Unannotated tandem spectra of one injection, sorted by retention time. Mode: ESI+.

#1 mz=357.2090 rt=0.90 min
70.059/9
84.046/5
85.083/4
101.076/5
116.082/5
130.046/9
147.074/26
161.067/7
189.088/9
198.125/8
211.140/7
227.102/17
244.130/100
245.117/7
257.108/5
268.072/5
293.071/5
322.221/6

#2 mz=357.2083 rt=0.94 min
84.065/5
86.096/15
98.055/7
130.051/24
147.076/46
148.065/5
149.086/7
169.093/6
181.064/8
183.146/12
184.160/5
185.165/24
227.103/18
229.142/5
244.128/100
245.139/6
303.063/6
339.213/6

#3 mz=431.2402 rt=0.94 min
101.069/8
146.059/12
147.106/10
151.012/8
152.103/9
157.088/8
173.083/10
181.090/9
185.095/8
188.068/8
189.079/8
217.117/100
229.032/10
236.079/10
241.130/8
244.118/10
267.092/11
332.144/10

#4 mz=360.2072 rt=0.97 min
70.066/13
71.063/8
72.078/21
86.094/66
87.094/10
130.051/9
147.076/32
148.066/26
167.085/10
172.015/9
174.069/10
185.165/31
227.109/10
229.149/9
244.130/100
246.127/10
247.127/11
337.103/10

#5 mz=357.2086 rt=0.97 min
86.096/20
112.115/5
115.090/5
125.070/5
130.049/21
130.109/6
147.077/45
148.068/6
183.148/9
185.165/13
227.104/9
243.999/6
244.128/100
245.139/10
246.074/5
294.098/8
301.058/5
314.250/6

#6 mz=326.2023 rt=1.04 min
84.046/9
86.095/9
116.069/25
183.149/14
192.036/7
193.088/12
211.151/6
213.125/100
214.127/17
224.119/5
239.115/5
252.140/9
256.246/7
257.073/9
278.143/7
296.091/7
311.083/7
312.941/7

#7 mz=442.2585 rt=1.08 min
70.064/8
86.092/13
133.063/6
138.080/7
140.072/7
147.075/11
183.158/9
185.086/8
185.166/27
199.098/6
212.110/11
213.093/20
215.141/18
230.115/100
231.115/12
233.062/10
244.132/12
355.031/7

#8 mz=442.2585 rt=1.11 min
70.061/15
86.091/17
100.079/8
129.115/8
133.056/10
169.134/14
173.131/11
183.147/7
200.140/7
213.092/42
229.119/16
230.111/100
233.065/10
244.128/12
245.135/10
252.110/11
318.024/10
329.178/8

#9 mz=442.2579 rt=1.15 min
86.094/10
133.067/7
147.075/6
167.077/7
183.111/7
184.108/7
185.162/20
187.165/6
189.080/7
197.128/6
211.074/6
213.088/26
214.091/6
217.076/13
230.113/100
231.124/8
244.129/20
323.286/7

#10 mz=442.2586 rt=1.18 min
70.061/10
86.093/29
133.063/7
140.072/4
141.107/5
147.075/5
178.086/5
185.161/11
188.064/7
200.194/4
212.101/7
213.090/22
216.982/4
220.045/5
230.112/100
231.120/12
232.114/6
240.023/5

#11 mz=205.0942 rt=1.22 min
91.055/23
115.055/51
117.058/43
118.065/88
130.064/14
132.079/37
141.054/11
142.065/49
143.076/59
144.077/65
145.087/19
146.060/100
155.057/12
158.088/19
159.090/38
160.086/26
170.056/24
188.071/14

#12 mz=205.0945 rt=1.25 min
91.051/17
115.053/17
117.057/19
118.064/47
130.065/19
131.071/13
132.079/20
133.085/12
142.064/46
143.072/47
144.080/43
146.059/100
147.067/11
159.093/17
160.082/7
170.058/21
171.059/7
188.074/17

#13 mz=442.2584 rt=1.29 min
70.065/4
86.092/5
133.063/4
147.078/4
170.139/4
185.163/21
188.076/4
213.088/21
213.154/5
214.086/5
230.113/100
231.109/11
244.135/6
268.125/3
312.152/4
326.204/3

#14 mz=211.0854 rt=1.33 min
82.059/7
154.073/4
167.794/4
168.068/61
168.919/4
169.072/7
170.064/5
170.980/6
181.076/4
183.089/61
184.099/3
187.820/4
192.071/6
195.060/4
196.062/31
197.069/9
211.087/100

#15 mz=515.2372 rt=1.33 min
72.082/7
116.986/7
127.081/11
155.080/26
169.068/7
186.122/40
187.130/7
205.078/16
213.122/10
214.128/8
244.089/7
245.076/7
252.151/10
258.066/10
270.133/6
302.135/100
303.141/22
412.208/6

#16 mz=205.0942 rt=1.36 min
91.054/15
115.053/18
117.058/32
118.064/100
119.066/5
130.067/16
132.082/14
142.063/26
143.073/42
144.079/25
145.079/10
146.059/81
147.064/7
159.090/12
160.087/7
170.059/26
171.061/6
188.068/15

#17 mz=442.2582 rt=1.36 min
86.095/4
133.059/5
173.127/3
185.163/16
188.067/4
189.071/4
205.094/4
213.089/19
214.089/3
230.114/100
231.115/15
244.127/10

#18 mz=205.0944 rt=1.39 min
91.053/43
105.068/10
115.053/38
116.056/15
117.058/34
118.065/88
119.065/8
130.065/27
132.077/24
142.063/48
143.072/57
144.078/46
146.060/100
147.061/17
159.090/25
160.076/8
170.056/28
188.070/14

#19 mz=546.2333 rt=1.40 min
121.039/16
157.091/10
159.102/13
172.115/9
181.093/14
185.091/21
212.128/11
215.137/25
229.119/17
230.114/20
235.093/75
236.105/8
250.121/8
316.184/11
332.144/100
333.141/14
334.161/8
425.145/10

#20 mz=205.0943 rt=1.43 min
91.053/20
115.051/33
117.058/21
118.063/100
119.073/6
130.065/40
131.069/6
132.080/34
142.063/20
143.071/40
144.079/35
145.081/13
146.059/92
147.064/13
155.068/5
159.092/20
170.058/24
188.070/11

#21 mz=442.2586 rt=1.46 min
70.063/12
86.094/5
173.128/4
185.165/10
213.086/17
230.113/100
231.117/7
244.129/8

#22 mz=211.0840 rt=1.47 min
84.959/3
146.959/4
150.966/4
165.056/4
167.060/4
168.067/100
169.067/9
179.049/5
179.920/3
182.086/8
183.093/53
184.099/18
195.060/5
196.060/33
197.071/5
200.059/3
211.088/99

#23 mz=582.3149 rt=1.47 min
129.101/100
139.086/17
180.083/10
201.115/12
208.154/11
209.140/10
215.140/17
216.138/17
222.115/11
240.134/19
241.101/13
333.102/11
343.233/28
344.233/13
351.168/16
403.160/11
465.252/27
582.318/18

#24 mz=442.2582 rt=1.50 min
70.063/5
86.094/7
147.075/3
185.167/13
213.089/20
230.114/100
231.117/9
233.070/6
244.127/10

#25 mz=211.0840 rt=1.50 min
98.061/3
110.073/2
125.077/2
141.055/3
142.984/8
168.068/44
169.068/15
175.992/3
181.079/4
182.082/8
183.092/18
184.088/2
185.096/3
193.071/5
196.062/29
197.069/13
199.051/3
211.085/100

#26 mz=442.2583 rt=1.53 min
70.063/5
86.095/5
147.077/5
173.129/3
185.166/9
213.086/18
230.114/100
231.115/11
233.067/4
244.127/13
329.175/3

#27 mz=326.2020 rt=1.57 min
70.063/21
86.098/5
116.069/10
117.006/7
123.075/9
154.194/8
165.072/9
167.093/5
172.048/6
183.149/8
184.065/8
190.028/9
193.993/5
213.123/100
214.125/12
215.128/5
270.112/7
287.036/7

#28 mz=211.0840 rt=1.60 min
168.068/100
169.070/10
179.058/5
181.075/7
182.083/4
183.089/42
184.091/8
196.063/34
197.069/9
211.087/87

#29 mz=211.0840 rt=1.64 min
168.068/100
169.073/11
182.081/3
183.091/31
184.096/4
196.062/32
197.068/8
211.086/75

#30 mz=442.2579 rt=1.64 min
70.063/11
86.092/9
120.081/3
130.047/5
147.077/6
173.124/6
185.096/5
185.165/14
195.122/3
213.090/12
230.115/100
231.118/5
233.073/20
234.077/4
242.151/3
244.129/29
245.141/5
330.142/3

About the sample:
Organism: Pseudomonas aeruginosa
Instrument: microTOF LC
Sample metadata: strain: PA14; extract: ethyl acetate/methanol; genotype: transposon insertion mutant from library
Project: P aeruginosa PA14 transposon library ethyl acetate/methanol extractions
